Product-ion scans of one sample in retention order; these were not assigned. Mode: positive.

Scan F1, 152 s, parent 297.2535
m/z	Height
99.1014	5
155.8768	24
164.8755	5
205.1336	6
209.0666	12
211.1175	5
223.1563	7
233.2215	6
237.1948	12
239.1149	13
241.1130	5
251.1176	5
255.1654	10
256.0247	6
256.9649	6
261.2672	13
262.0336	7
265.1617	6
279.2002	100
280.1490	9

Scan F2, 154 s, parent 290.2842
m/z	Height
123.0498	6
128.8627	5
134.9341	7
169.1401	22
171.1775	7
217.2151	6
227.1377	21
231.1688	13
232.2513	5
241.0918	23
248.1733	11
255.2464	20
258.1176	9
273.2098	100

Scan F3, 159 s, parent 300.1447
m/z	Height
140.1862	6
157.0622	4
213.0158	4
240.1763	4
240.9720	17
243.1993	8
254.2234	10
265.2328	4
282.1795	24
283.1918	100

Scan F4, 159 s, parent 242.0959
m/z	Height
106.0648	1
201.0693	1
202.8871	1
242.0960	100

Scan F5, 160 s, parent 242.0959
m/z	Height
80.9962	10
88.0356	23
115.0507	17
117.9900	10
121.0841	5
125.9360	8
140.1351	6
142.1682	4
145.0823	5
182.0619	39
183.9688	13
210.0744	10
213.9562	21
223.0023	13
224.1682	100
225.1256	38

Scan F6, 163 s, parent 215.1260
m/z	Height
214.0896	16
214.1218	1
214.2170	1
214.9515	1
215.0538	1
215.0847	13
215.1254	100
215.1578	1
215.1693	1
215.1868	1
215.2074	1

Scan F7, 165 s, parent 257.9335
m/z	Height
98.9748	36
142.1596	100
156.1752	24
186.0571	41
257.9326	93

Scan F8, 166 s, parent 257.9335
m/z	Height
92.9686	4
116.9701	5
156.1384	6
161.1415	5
169.1962	11
170.1842	20
172.2063	5
198.1534	5
199.1017	5
212.1909	11
213.9489	18
216.0821	6
220.1228	15
223.1138	19
225.1806	7
226.2018	7
240.2305	100
241.0386	57

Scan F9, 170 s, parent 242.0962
m/z	Height
106.0648	1
201.0692	1
202.8860	1
242.0961	100

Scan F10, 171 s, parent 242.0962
m/z	Height
80.9976	5
95.0544	7
108.0443	5
139.1833	14
143.1135	12
154.1313	9
154.9693	11
160.8422	6
168.0935	11
169.0458	19
177.0573	5
182.0024	40
182.9853	4
197.1953	9
201.0692	20
206.1340	5
210.0527	36
214.2726	12
223.1920	50
224.1595	100
225.1377	95
226.0991	20

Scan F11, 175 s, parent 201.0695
m/z	Height
109.0819	16
114.0244	21
129.1328	26
141.9308	14
144.9179	35
151.1059	30
158.0282	44
159.1022	46
159.8685	76
177.9003	25
183.0340	100
184.0904	20

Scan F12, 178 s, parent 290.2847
m/z	Height
167.0562	7
226.9404	34
230.0974	8
231.1279	8
248.1747	5
255.1746	6
271.9312	19
273.0322	100
273.8986	5

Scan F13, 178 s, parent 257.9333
m/z	Height
98.9753	54
142.1594	73
156.1743	30
186.0577	40
214.9528	39
257.9330	100

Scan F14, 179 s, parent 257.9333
m/z	Height
113.0401	9
142.1445	15
156.0151	6
175.9991	5
199.0941	8
212.2500	9
214.7756	11
216.8990	5
239.2115	18
240.1516	100
241.1648	36

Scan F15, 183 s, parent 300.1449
m/z	Height
88.1144	6
140.0180	8
159.0974	4
166.1581	4
168.0465	12
170.1464	4
203.0543	11
213.0656	5
225.0710	7
225.9879	4
241.1942	9
242.1257	9
282.1799	96
283.1549	100

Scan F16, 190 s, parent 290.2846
m/z	Height
113.0969	4
123.0926	4
148.9260	7
167.0773	9
168.9462	10
205.9464	4
226.9430	34
230.1770	10
230.9566	6
239.1961	5
255.2693	14
272.3054	33
273.1235	100
273.7280	8

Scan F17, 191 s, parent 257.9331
m/z	Height
98.9751	78
142.1592	79
156.1744	39
186.0573	24
214.9541	35
238.8785	24
257.9327	100

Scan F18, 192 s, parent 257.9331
m/z	Height
84.0755	14
116.1020	16
120.1033	7
142.0366	22
143.1292	8
161.0939	16
171.1637	11
173.0548	9
177.9784	43
187.1270	24
198.1346	7
212.1612	24
213.1653	10
214.0405	24
215.0794	10
215.9524	8
216.7835	8
226.0844	12
230.1601	13
239.0979	61
240.1133	100
241.0165	48

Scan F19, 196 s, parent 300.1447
m/z	Height
167.9410	8
182.1159	6
214.9516	4
239.1926	5
240.1454	10
241.0457	11
257.0305	10
259.0365	4
268.1953	4
282.1166	62
283.1530	100
297.3547	7

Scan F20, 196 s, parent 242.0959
m/z	Height
106.0646	1
201.0693	1
242.0962	100

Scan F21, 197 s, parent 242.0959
m/z	Height
84.0866	8
99.1134	8
129.1638	18
143.9936	8
154.0237	5
154.9468	11
157.8048	12
169.1999	10
178.0458	8
180.1083	5
181.0481	49
182.0584	81
183.1602	10
184.1193	20
186.0990	7
199.1341	18
200.0416	18
210.0605	13
214.1541	55
224.2376	100
225.1384	21
226.1633	16

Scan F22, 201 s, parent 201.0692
m/z	Height
81.0435	6
88.1155	100
108.9703	6
122.9282	5
137.1712	6
142.0001	22
159.9519	33
168.1642	20
173.0898	6
183.1336	14

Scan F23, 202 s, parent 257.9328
m/z	Height
98.9752	45
142.1592	63
186.0580	26
214.8710	17
214.9542	24
238.8801	13
257.9333	100

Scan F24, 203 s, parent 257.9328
m/z	Height
102.0682	7
111.9059	6
114.9823	5
124.0577	4
129.0107	14
140.9896	6
143.0994	18
157.1966	7
174.0902	6
197.1948	27
198.0890	6
199.1841	7
200.2408	7
212.1005	9
212.9970	5
214.9481	31
226.2088	10
229.2829	10
239.2296	23
240.1082	100
241.0363	89
246.9316	17

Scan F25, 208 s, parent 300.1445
m/z	Height
81.0891	7
109.0407	6
127.0984	7
138.0179	9
155.9238	4
181.0852	5
194.0885	9
212.2130	8
239.1920	10
241.0355	9
241.9789	6
243.1973	6
245.1121	12
258.2625	13
258.9757	5
282.2231	80
283.1777	100

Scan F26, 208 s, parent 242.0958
m/z	Height
106.0648	1
201.0689	1
242.0960	100

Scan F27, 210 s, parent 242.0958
m/z	Height
96.0854	6
111.1365	11
123.0251	7
124.0585	6
126.0724	7
127.0216	6
129.0920	9
130.1001	13
155.1614	7
167.0187	7
169.0915	13
172.1625	8
182.1211	53
183.2166	35
185.9360	8
198.2238	6
199.7765	15
207.2621	9
209.0703	7
210.1172	10
214.1338	25
224.2477	100

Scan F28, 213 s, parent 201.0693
m/z	Height
113.9941	25
131.0150	5
139.1412	10
141.0297	5
165.0141	20
172.0893	5
183.1397	100

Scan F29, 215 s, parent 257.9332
m/z	Height
98.9753	100
142.1593	95
156.1759	23
186.0578	25
214.8699	22
214.9538	40
238.8802	28
240.1987	17
257.9326	100

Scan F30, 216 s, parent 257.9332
m/z	Height
88.1082	5
99.0279	4
100.0900	4
140.1237	10
142.0537	17
153.1454	6
156.1459	10
167.0439	4
169.0495	4
195.1089	9
198.1703	8
199.0159	10
214.2141	4
216.1810	6
222.1967	5
223.2087	5
225.2294	13
226.2646	5
240.2057	100
241.1442	18

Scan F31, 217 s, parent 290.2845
m/z	Height
128.8593	7
169.0827	13
227.0229	22
230.1544	13
248.1382	5
249.2276	5
272.1660	13
273.0791	100

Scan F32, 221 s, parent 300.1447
m/z	Height
113.9498	6
127.0197	5
135.0437	15
164.9586	4
165.9991	8
168.0952	14
182.9828	7
213.1489	18
218.0172	10
230.2868	6
240.1050	15
240.8706	34
241.9666	11
243.0198	12
243.9653	7
253.8868	10
255.9488	6
256.9954	5
258.0306	11
259.0096	5
282.1088	76
283.1327	100

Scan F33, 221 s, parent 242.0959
m/z	Height
106.0648	2
171.1129	1
196.0785	1
201.0691	1
214.2178	1
242.0960	100

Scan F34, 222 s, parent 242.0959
m/z	Height
128.0481	9
135.0601	7
140.0095	11
142.1425	11
155.1137	15
156.0049	15
156.8978	7
168.1471	6
170.1550	5
172.2043	10
182.1329	21
183.1376	11
184.0057	7
186.0862	9
196.1693	5
200.1089	14
205.1424	6
210.0894	13
214.1854	19
224.1547	100
225.1144	10
228.0025	11

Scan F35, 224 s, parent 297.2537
m/z	Height
103.0369	4
109.1399	11
115.9141	5
147.1295	5
209.1273	8
239.2085	8
251.2517	14
255.2311	4
256.1675	4
261.2382	11
265.2128	11
279.2920	100
280.1421	5

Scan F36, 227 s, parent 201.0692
m/z	Height
88.0917	100
114.0147	39
125.9799	7
127.0365	10
141.0132	22
142.0112	78
145.0191	10
155.0261	12
157.1371	7
159.9225	31
170.9336	6
172.0586	30
183.0821	20
184.1978	17

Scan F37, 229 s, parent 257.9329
m/z	Height
139.0868	6
142.1141	14
144.0352	13
147.0921	5
170.0811	12
171.0504	9
174.1187	13
181.1054	6
184.0818	6
198.1623	17
212.2438	5
213.1720	6
216.0771	11
222.9632	7
226.2229	13
229.2424	8
230.0965	9
231.0956	7
239.1438	43
240.1234	100
241.0448	35
242.9515	11

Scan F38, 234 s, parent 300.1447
m/z	Height
137.1169	10
152.1063	5
153.1755	5
197.0934	5
226.1915	6
228.2782	4
255.2328	5
256.1700	5
271.0891	10
282.2134	64
283.0816	100

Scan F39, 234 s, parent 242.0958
m/z	Height
106.0646	1
201.0691	1
214.2158	1
242.0961	100

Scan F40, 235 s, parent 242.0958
m/z	Height
80.9769	5
88.0545	23
124.0534	7
157.0316	10
158.0703	12
168.2152	6
182.0561	18
185.0784	7
198.1578	8
199.0761	8
200.0530	10
201.1866	4
213.9061	5
223.0822	20
224.0961	100
225.0362	41

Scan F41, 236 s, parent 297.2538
m/z	Height
139.0043	5
182.0964	5
210.0432	4
233.2175	5
237.0104	13
238.0189	6
243.1357	6
251.0740	9
261.2269	14
279.1364	100
280.1694	11

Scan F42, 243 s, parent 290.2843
m/z	Height
169.1738	7
184.9727	5
227.2082	16
230.2410	10
231.7490	5
248.0692	8
273.2213	100

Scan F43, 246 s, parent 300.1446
m/z	Height
87.1086	8
113.0237	6
158.2049	5
182.1428	8
212.0355	6
233.0528	10
236.0782	11
239.2213	8
240.1947	22
240.9613	13
243.1229	12
254.3013	18
256.1406	9
258.2698	16
258.9877	7
264.0022	14
265.1032	10
266.2080	6
268.0786	9
272.2780	10
282.2365	74
283.1928	100

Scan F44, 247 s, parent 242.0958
m/z	Height
106.0647	1
171.1132	1
242.0963	100

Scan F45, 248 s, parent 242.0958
m/z	Height
80.8771	7
106.0241	6
141.9793	8
154.9032	15
156.1306	13
157.1827	6
158.1805	18
182.0843	22
183.2093	60
196.0966	38
197.2268	6
198.2090	5
200.1999	11
206.9730	14
208.9371	8
210.9243	22
211.9079	8
214.0714	12
223.1706	11
224.0952	100
225.1196	14

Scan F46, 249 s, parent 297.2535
m/z	Height
120.9528	5
151.1043	10
153.1717	5
156.1043	4
169.1190	5
209.1085	9
233.2437	5
237.2040	9
237.9768	5
251.2838	12
253.0422	5
262.1602	4
265.3067	4
279.1142	100
279.7640	10

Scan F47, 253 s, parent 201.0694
m/z	Height
114.0079	17
142.0713	20
158.1206	7
158.9901	5
159.9252	100
172.8076	10
183.0870	26

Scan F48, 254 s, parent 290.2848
m/z	Height
169.0587	6
185.0645	7
227.1071	20
231.2164	5
273.2722	100

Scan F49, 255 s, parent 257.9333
m/z	Height
144.1465	15
169.1410	5
170.1489	9
184.0286	4
190.9018	5
196.2447	4
197.0488	12
197.9950	8
216.2229	14
217.0036	8
239.2226	34
240.1191	100
241.0852	49

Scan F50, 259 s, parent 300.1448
m/z	Height
99.0802	6
108.0367	6
126.9398	5
142.1465	5
172.0155	6
177.9675	14
200.2171	9
207.1629	7
213.1087	7
215.0944	14
226.1324	8
240.8725	29
242.1416	10
254.2188	12
258.0239	17
282.3064	91
283.0660	100

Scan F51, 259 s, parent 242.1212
m/z	Height
106.0650	2
171.1130	1
196.0789	1
201.0692	1
242.1207	100

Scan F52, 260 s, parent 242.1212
m/z	Height
88.0370	34
100.0301	12
111.1192	8
124.1312	6
129.1560	10
137.0755	12
153.0072	11
154.1055	17
155.1695	13
156.1553	27
158.2011	15
160.1454	7
182.0470	27
183.0664	18
197.0118	6
200.2018	11
214.0522	38
224.1847	100
225.2675	18

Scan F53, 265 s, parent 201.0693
m/z	Height
88.0904	66
140.0192	9
141.1259	14
142.0326	47
158.9190	11
160.0438	100
183.1196	13
183.9566	10

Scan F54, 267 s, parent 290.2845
m/z	Height
100.9855	7
167.1459	7
169.0453	24
226.9103	19
227.9692	5
232.1190	9
247.2396	5
272.2846	23
273.0760	100
273.9355	6

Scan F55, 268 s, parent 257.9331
m/z	Height
131.0587	4
198.0649	9
199.1635	15
212.0460	6
213.2007	5
214.0229	4
217.0555	4
230.1713	6
239.1594	36
240.1649	100
241.2102	41

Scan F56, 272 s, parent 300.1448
m/z	Height
147.1034	6
154.0356	9
169.1880	6
171.1510	5
178.9915	5
185.9125	8
213.2725	12
222.2281	5
223.1653	5
226.2622	8
236.9364	8
240.1246	12
241.0565	11
242.1649	9
242.9626	7
258.1956	14
259.0524	10
265.2773	7
266.1501	5
282.1464	96
283.1234	100
283.7628	11

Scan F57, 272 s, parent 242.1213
m/z	Height
106.0648	2
171.1125	1
201.0689	1
214.2163	1
242.1206	100

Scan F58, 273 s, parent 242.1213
m/z	Height
81.1162	4
84.0696	4
111.1456	5
123.1536	4
136.0354	17
156.0262	21
169.0499	7
172.1149	10
181.0947	5
182.0977	30
184.2107	6
195.1202	7
200.1136	11
201.0815	4
205.1236	13
213.2256	4
214.2570	20
224.2124	100
225.1504	50

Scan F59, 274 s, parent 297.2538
m/z	Height
123.0829	4
136.1299	5
147.1628	4
165.0065	6
169.1087	6
182.0923	4
209.0979	8
237.2006	11
254.9146	6
261.2323	14
265.1874	5
279.1999	100
288.8326	5

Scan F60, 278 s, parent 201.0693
m/z	Height
111.1415	8
114.0599	26
143.0914	21
143.8985	12
159.9315	95
173.2211	9
181.0595	11
183.1508	100
183.9573	5

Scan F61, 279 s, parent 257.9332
m/z	Height
81.0212	4
84.0159	5
88.0788	15
129.0388	4
143.0777	10
143.9461	4
169.0550	5
170.1201	6
173.2143	7
198.1580	5
215.0645	8
223.1895	5
229.1050	5
239.3025	28
240.2267	100
241.1611	28

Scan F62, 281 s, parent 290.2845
m/z	Height
141.1430	4
158.0929	5
169.1125	11
185.1126	4
227.0883	14
245.0463	5
255.2432	7
273.0192	100

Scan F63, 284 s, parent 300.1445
m/z	Height
95.0417	5
137.0386	12
168.2007	5
184.0673	5
194.0863	8
201.0233	9
203.0860	6
212.0627	5
214.9909	11
216.1741	5
228.0139	5
229.1300	15
239.2101	8
240.8864	25
256.2719	5
258.0880	13
258.9492	9
266.1598	14
268.2733	14
282.2158	100
283.2052	84

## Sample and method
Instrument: LTQ Velos ETD
Run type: blank
Method: LC-MS/MS lipidomics positive mode
Title: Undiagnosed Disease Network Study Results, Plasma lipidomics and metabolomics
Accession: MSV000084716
